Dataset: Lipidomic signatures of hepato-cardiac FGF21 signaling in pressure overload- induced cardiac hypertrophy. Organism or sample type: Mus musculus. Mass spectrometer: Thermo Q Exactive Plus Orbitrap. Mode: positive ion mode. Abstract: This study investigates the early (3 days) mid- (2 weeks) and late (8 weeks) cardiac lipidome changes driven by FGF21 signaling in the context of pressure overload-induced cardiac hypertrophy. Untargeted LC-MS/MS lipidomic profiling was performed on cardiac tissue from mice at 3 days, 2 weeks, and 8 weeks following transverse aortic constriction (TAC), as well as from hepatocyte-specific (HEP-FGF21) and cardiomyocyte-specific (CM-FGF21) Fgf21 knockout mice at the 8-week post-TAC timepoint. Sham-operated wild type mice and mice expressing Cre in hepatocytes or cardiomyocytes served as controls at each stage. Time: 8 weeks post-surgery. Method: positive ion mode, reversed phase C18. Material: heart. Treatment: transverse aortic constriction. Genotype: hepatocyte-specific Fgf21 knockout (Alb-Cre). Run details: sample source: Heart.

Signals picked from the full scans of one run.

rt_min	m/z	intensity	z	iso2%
6.07	209.184	4.5e5	-	-
6.10	157.170	6.0e5	-	-
6.10	285.236	4.6e5	-	-
6.10	170.137	4.4e5	-	-
6.10	309.217	4.3e5	-	-
6.10	290.186	4.2e5	-	-
6.10	319.249	4.1e5	-	-
6.10	178.086	4.1e5	-	-
6.10	307.249	4.0e5	-	-
6.13	187.123	4.9e5	-	-
6.13	183.157	4.2e5	-	-
6.13	317.234	3.8e5	-	-
6.13	265.166	3.7e5	-	-
6.17	200.140	7.1e5	-	-
6.17	831.573	6.8e5	-	-
6.17	176.071	6.2e5	-	-
6.17	163.087	5.0e5	-	-
6.17	321.254	5.0e5	-	-
6.17	291.207	4.9e5	-	-
6.17	275.175	4.8e5	-	-
6.17	309.228	4.7e5	-	-
6.17	238.107	4.7e5	-	-
6.17	213.123	4.6e5	-	-
6.17	225.123	4.6e5	-	-
6.17	209.176	4.5e5	-	-
6.17	293.186	4.5e5	-	-
6.17	244.202	4.4e5	-	-
6.17	255.181	4.4e5	-	-
6.17	262.155	4.0e5	-	-
6.20	792.716	7.9e5	-	-
6.20	256.191	5.2e5	-	-
6.20	152.071	5.1e5	-	-
6.20	220.153	4.8e5	-	-
6.20	340.394	4.5e5	-	-
6.24	786.504	7.5e5	-	-
6.24	702.624	4.7e5	-	-
6.26	685.625	9.7e5	-	-
6.26	911.577	8.2e5	-	-
6.26	396.332	4.7e5	-	-
6.36	804.552	7.1e5	-	-
6.36	760.530	6.6e5	-	-
6.39	686.628	6.2e5	-	-
6.39	817.723	4.9e5	-	-
6.39	836.594	4.1e5	-	-
6.49	800.725	8.5e5	-	-
6.55	196.153	7.8e5	-	-
6.55	222.168	6.2e5	-	-
6.55	237.123	4.8e5	-	-
6.68	253.239	5.0e5	-	-
6.68	243.186	4.6e5	-	-
6.71	281.222	4.8e5	-	-
6.71	207.113	4.7e5	-	-
6.75	304.300	5.2e5	-	-
6.75	261.242	4.7e5	-	-
6.75	307.213	4.5e5	-	-
6.75	213.168	4.3e5	-	-
6.78	285.236	4.2e5	-	-
6.78	291.207	4.2e5	-	-
6.78	320.281	3.9e5	-	-
6.84	788.545	8.8e5	-	-
6.87	238.107	4.7e5	-	-
6.87	197.201	4.4e5	-	-
6.90	814.574	5.9e5	-	-
6.90	162.112	5.4e5	-	-
6.93	788.522	8.2e5	-	-
6.93	152.144	4.9e5	-	-
6.93	304.238	4.6e5	-	-
6.97	250.155	5.6e5	-	-
6.97	280.166	5.5e5	-	-
7.00	256.191	4.6e5	-	-
7.03	269.176	4.7e5	-	-
7.07	244.166	9.8e5	-	-
7.07	287.223	9.8e5	-	-
7.07	508.283	9.5e5	-	-
7.07	692.561	8.3e5	-	-
7.07	266.198	7.8e5	-	-
7.07	277.155	5.8e5	-	-
7.07	294.181	5.1e5	-	-
7.07	163.087	4.9e5	-	-
7.07	275.187	4.3e5	-	-
7.10	268.166	7.7e5	-	-
7.10	255.182	6.0e5	-	-
7.10	817.724	5.3e5	-	-
7.10	302.223	5.1e5	-	-
7.10	252.182	5.0e5	-	-
7.13	292.202	8.3e5	-	-
7.13	283.213	6.4e5	-	-
7.13	180.113	5.9e5	-	-
7.13	245.194	5.7e5	-	-
7.13	237.124	4.4e5	-	-
7.15	269.197	5.6e5	-	-
7.19	267.182	1.0e6	-	-
7.19	893.639	1.0e6	-	-
7.19	290.186	5.2e5	-	-
7.19	262.155	4.4e5	-	-
7.22	236.187	8.7e5	-	-
7.22	277.191	8.6e5	-	-
7.22	249.179	5.7e5	-	-
7.22	154.142	5.6e5	-	-
7.22	293.197	5.1e5	-	-
7.22	253.210	4.3e5	-	-
7.25	805.595	8.0e5	-	-
7.25	283.165	5.6e5	-	-
7.25	224.184	5.6e5	-	-
7.25	320.245	4.8e5	-	-
7.25	321.276	4.5e5	-	-
7.28	166.142	8.0e5	-	-
7.28	295.213	7.7e5	-	-
7.28	271.202	6.3e5	-	-
7.28	276.171	5.6e5	-	-
7.28	281.222	5.0e5	-	-
7.28	293.186	4.8e5	-	-
7.28	283.202	4.5e5	-	-
7.32	264.171	1.0e6	-	-
7.32	261.207	9.0e5	-	-
7.32	347.292	7.8e5	-	-
7.32	230.150	7.7e5	-	-
7.32	193.145	6.5e5	-	-
7.32	314.223	6.1e5	-	-
7.32	185.201	5.9e5	-	-
7.32	162.113	5.7e5	-	-
7.32	317.234	5.1e5	-	-
7.32	661.494	4.8e5	-	-
7.32	208.153	4.7e5	-	-
7.32	340.394	4.7e5	-	-
7.32	207.113	4.6e5	-	-
7.35	296.197	1.0e6	-	-
7.35	200.140	8.5e5	-	-
7.35	288.207	6.6e5	-	-
7.35	279.170	6.2e5	-	-
7.35	242.206	6.0e5	-	-
7.35	296.233	6.0e5	-	-
7.35	170.165	5.4e5	-	-
7.35	319.249	5.3e5	-	-
7.35	253.239	5.2e5	-	-
7.35	320.281	5.1e5	-	-
7.35	173.108	4.9e5	-	-
7.35	209.184	4.8e5	-	-
7.35	178.087	4.7e5	-	-
7.38	266.139	6.3e5	-	-
7.38	225.123	5.5e5	-	-
7.41	209.176	5.4e5	-	-
7.41	157.170	5.1e5	-	-
7.41	213.124	5.0e5	-	-
7.44	297.217	1.0e6	-	-
7.44	271.165	6.1e5	-	-
7.44	309.228	6.0e5	-	-
7.44	183.121	5.6e5	-	-
7.44	291.207	4.8e5	-	-
7.44	239.158	4.7e5	-	-
7.44	275.175	4.2e5	-	-
7.44	307.249	4.1e5	-	-
7.47	207.169	6.0e5	-	-
7.47	197.202	5.1e5	-	-
7.47	231.161	3.7e5	-	-
7.50	293.233	9.8e5	-	-
7.50	244.202	5.6e5	-	-
7.50	293.245	5.4e5	-	-
7.50	792.570	5.2e5	-	-
7.50	307.202	4.5e5	-	-
7.50	262.200	4.5e5	-	-
7.53	195.169	9.8e5	-	-
7.53	238.203	9.7e5	-	-
7.53	291.254	6.1e5	-	-
7.57	743.543	6.6e5	-	-
7.63	1061.765	4.2e5	-	-
7.66	1069.770	2.9e5	-	-
7.76	860.596	5.3e5	-	-
7.80	768.556	8.1e5	-	-
7.80	1055.755	5.1e5	-	-
7.83	857.586	9.8e5	1	-
7.83	780.556	9.2e5	-	-
7.83	162.112	5.1e5	-	-
7.83	193.145	4.2e5	-	-
7.83	702.624	3.8e5	-	-
7.86	222.168	6.7e5	-	-
7.86	176.071	5.2e5	-	-
7.86	309.228	4.5e5	-	-
7.86	200.184	4.0e5	-	-
7.90	806.607	6.2e5	-	-
7.90	162.091	4.9e5	-	-
7.90	183.157	4.5e5	-	-
7.90	320.245	4.3e5	-	-
7.90	178.086	4.2e5	-	-
7.90	283.202	4.2e5	-	-
7.93	271.202	5.5e5	-	-
7.93	281.222	4.3e5	-	-
7.93	255.182	3.9e5	-	-
7.96	1494.148	7.9e5	1	-
7.96	294.181	4.3e5	-	-
7.96	290.186	4.0e5	-	-
7.96	280.166	3.9e5	-	-
7.99	224.212	5.9e5	-	-
7.99	152.144	5.7e5	-	-
7.99	320.233	5.1e5	-	-
7.99	209.184	4.1e5	-	-
7.99	180.158	3.8e5	-	-
7.99	319.249	3.7e5	-	-
8.02	185.201	5.2e5	-	-
8.02	157.170	4.7e5	-	-
8.02	163.087	4.4e5	-	-
8.02	798.541	4.3e5	-	-
8.05	822.603	5.8e5	-	-
8.05	161.116	5.3e5	-	-
8.05	243.186	4.3e5	-	-
8.05	253.210	4.3e5	-	-
8.08	730.539	1.0e6	-	-
8.12	820.587	9.3e5	-	-
8.12	269.197	5.0e5	-	-
8.12	981.740	4.9e5	-	-
8.15	617.468	3.9e5	-	-
8.18	768.556	6.3e5	-	-
8.18	304.300	5.9e5	-	-
8.18	685.626	3.6e5	-	-
8.21	783.640	8.6e5	1	-
8.28	354.279	6.4e5	-	-
8.28	979.713	5.4e5	-	-
8.28	919.654	5.3e5	-	-
8.28	982.702	5.3e5	-	-
8.28	795.609	5.2e5	-	-
8.28	778.577	5.1e5	-	-
8.31	1062.760	4.2e5	-	-
8.34	1031.756	4.8e5	-	-
8.34	868.654	4.4e5	-	-
8.38	222.168	5.8e5	-	-
8.38	218.154	4.9e5	-	-
8.44	692.524	1.0e6	-	-
8.44	776.561	6.7e5	-	-
8.47	309.229	5.9e5	-	-
8.47	155.155	4.6e5	-	-
8.51	832.585	9.5e5	1	-
8.51	251.139	5.3e5	-	-
8.51	300.207	5.1e5	-	-
8.51	880.622	4.9e5	-	-
8.51	162.112	4.8e5	-	-
8.51	294.181	4.7e5	-	-
8.51	183.121	4.6e5	-	-
8.51	262.200	4.4e5	-	-
8.51	197.202	4.1e5	-	-
8.54	185.201	5.3e5	-	-
8.54	296.233	5.2e5	-	-
8.54	291.207	5.0e5	-	-
8.54	253.239	4.9e5	-	-
8.54	304.238	4.8e5	-	-
8.54	321.254	4.5e5	-	-
8.54	209.184	4.5e5	-	-
8.54	320.281	4.5e5	-	-
8.54	238.107	4.5e5	-	-
8.54	293.197	4.3e5	-	-
8.54	317.234	4.1e5	-	-
8.54	252.179	4.0e5	-	-
8.57	285.335	5.7e5	-	-
8.57	275.212	5.5e5	-	-
8.57	249.179	5.2e5	-	-
8.57	208.153	5.0e5	-	-
8.57	290.186	4.9e5	-	-
8.57	309.217	4.9e5	-	-
8.57	162.092	4.2e5	-	-
8.57	213.124	4.0e5	-	-
8.60	748.587	9.4e5	-	-
8.60	162.112	5.9e5	-	-
8.60	173.129	5.8e5	-	-
8.60	266.139	5.3e5	-	-
8.60	220.153	4.8e5	-	-
8.60	212.148	4.2e5	-	-
8.60	279.182	3.9e5	-	-
8.63	322.213	5.0e5	-	-
8.63	293.186	4.7e5	-	-
8.63	396.332	4.1e5	-	-
8.66	794.607	6.8e5	-	-
8.66	243.186	5.0e5	-	-
8.66	228.179	4.9e5	-	-
8.66	207.113	4.6e5	-	-
8.66	202.180	4.5e5	-	-
8.69	302.223	5.8e5	-	-
8.72	218.154	4.7e5	-	-
8.76	157.170	6.1e5	-	-
8.76	154.142	5.0e5	-	-
8.76	824.559	4.5e5	-	-
8.82	844.614	1.0e6	-	-
8.82	638.610	7.4e5	-	-
8.82	814.625	6.2e5	-	-
8.85	752.561	7.7e5	-	-
8.85	283.202	4.5e5	-	-
8.91	291.254	5.2e5	-	-
8.95	771.638	7.4e5	-	-
8.95	155.155	5.9e5	-	-
8.95	152.144	5.1e5	-	-
8.95	245.194	4.9e5	-	-
8.98	238.107	5.4e5	-	-
8.98	304.238	5.3e5	-	-
8.98	239.158	4.7e5	-	-
9.01	909.671	9.5e5	-	-
9.01	261.215	5.8e5	-	-
9.04	162.112	6.0e5	-	-
9.04	275.212	5.7e5	-	-
9.04	213.124	5.1e5	-	-
9.04	396.332	4.4e5	-	-
9.11	634.542	8.5e5	-	-
9.14	265.210	4.4e5	-	-
9.17	178.087	4.9e5	-	-
9.20	244.202	5.3e5	-	-
9.20	317.234	4.8e5	-	-
9.20	285.237	4.7e5	-	-
9.23	262.200	5.4e5	-	-
9.29	983.877	8.5e5	-	-
9.29	1098.977	6.1e5	-	-
9.29	638.610	5.5e5	-	-
9.29	262.155	5.2e5	-	-
9.29	269.176	4.9e5	-	-
9.29	880.621	4.5e5	-	-
9.29	152.127	4.3e5	-	-
9.33	508.283	8.4e5	-	-
9.33	236.187	8.2e5	-	-
9.33	285.334	6.1e5	-	-
9.33	293.186	4.8e5	-	-
9.39	782.571	9.2e5	-	-
9.39	340.394	5.3e5	-	-
9.42	213.168	5.3e5	-	-
9.42	396.332	5.0e5	-	-
9.42	321.254	4.4e5	-	-
9.45	256.191	4.6e5	-	-
9.45	921.671	4.4e5	-	-
9.48	173.108	5.1e5	-	-
9.51	230.186	4.2e5	-	-
9.61	307.249	4.8e5	-	-
9.61	241.166	4.2e5	-	-
9.64	239.158	5.0e5	-	-
9.64	319.261	4.8e5	-	-
9.64	293.186	4.1e5	-	-
9.67	658.542	7.8e5	-	-
9.67	268.238	4.7e5	-	-
9.70	850.633	5.9e5	-	-
9.70	236.212	4.5e5	-	-
9.73	283.238	4.6e5	-	-
9.73	254.150	4.1e5	-	-
9.76	782.570	7.1e5	-	-
9.76	163.087	4.2e5	-	-
9.79	557.399	5.7e5	-	-
9.83	213.124	5.2e5	-	-
9.86	862.633	5.6e5	-	-
9.89	770.607	6.8e5	-	-
9.89	265.210	5.1e5	-	-
9.89	661.494	4.9e5	-	-
9.89	230.186	4.6e5	-	-
9.92	909.671	9.5e5	-	-
9.92	705.520	4.7e5	-	-
9.95	190.159	6.8e5	-	-
9.95	228.134	4.4e5	-	-
9.95	193.097	4.0e5	-	-
9.98	262.155	4.9e5	-	-
10.01	162.112	6.7e5	-	-
10.01	236.212	4.3e5	-	-
10.04	304.202	4.6e5	-	-
10.04	245.176	4.4e5	-	-
10.07	317.234	5.5e5	-	-
10.07	778.555	5.3e5	-	-
10.07	307.202	5.0e5	-	-
10.07	202.119	4.8e5	-	-
10.07	573.441	4.8e5	-	-
10.07	181.145	4.2e5	-	-
10.11	275.175	4.5e5	-	-
10.14	269.176	5.5e5	-	-
10.14	171.113	5.5e5	-	-
10.14	340.394	5.1e5	-	-
10.17	293.245	5.3e5	-	-
10.17	178.087	4.4e5	-	-
10.20	800.558	6.7e5	-	-
10.20	880.622	5.4e5	-	-
10.20	293.186	4.9e5	-	-
10.20	236.140	4.6e5	-	-
10.20	159.121	3.9e5	-	-
10.26	268.238	4.4e5	-	-
10.29	243.186	4.9e5	-	-
10.29	283.238	4.4e5	-	-
10.33	236.186	8.5e5	-	-
10.33	162.113	6.5e5	-	-
10.36	183.121	5.6e5	-	-
10.36	163.087	5.0e5	-	-
10.36	230.186	4.3e5	-	-
10.39	152.144	6.1e5	-	-
10.39	283.202	4.8e5	-	-
10.39	307.202	4.3e5	-	-
10.42	784.584	7.1e5	-	-
10.52	178.108	5.1e5	-	-
10.52	223.155	5.1e5	-	-
10.54	262.203	4.1e5	-	-
10.57	750.542	5.8e5	-	-
10.57	183.157	5.0e5	-	-
10.61	843.660	8.0e5	-	-
10.61	285.334	5.9e5	-	-
10.61	340.394	5.0e5	-	-
10.61	321.254	5.0e5	-	-
10.61	310.224	5.0e5	-	-
10.61	265.210	4.9e5	-	-
10.61	880.622	4.5e5	-	-
10.64	307.213	5.8e5	-	-
10.64	396.332	5.0e5	-	-
10.64	162.103	4.2e5	-	-
10.67	186.128	5.0e5	-	-
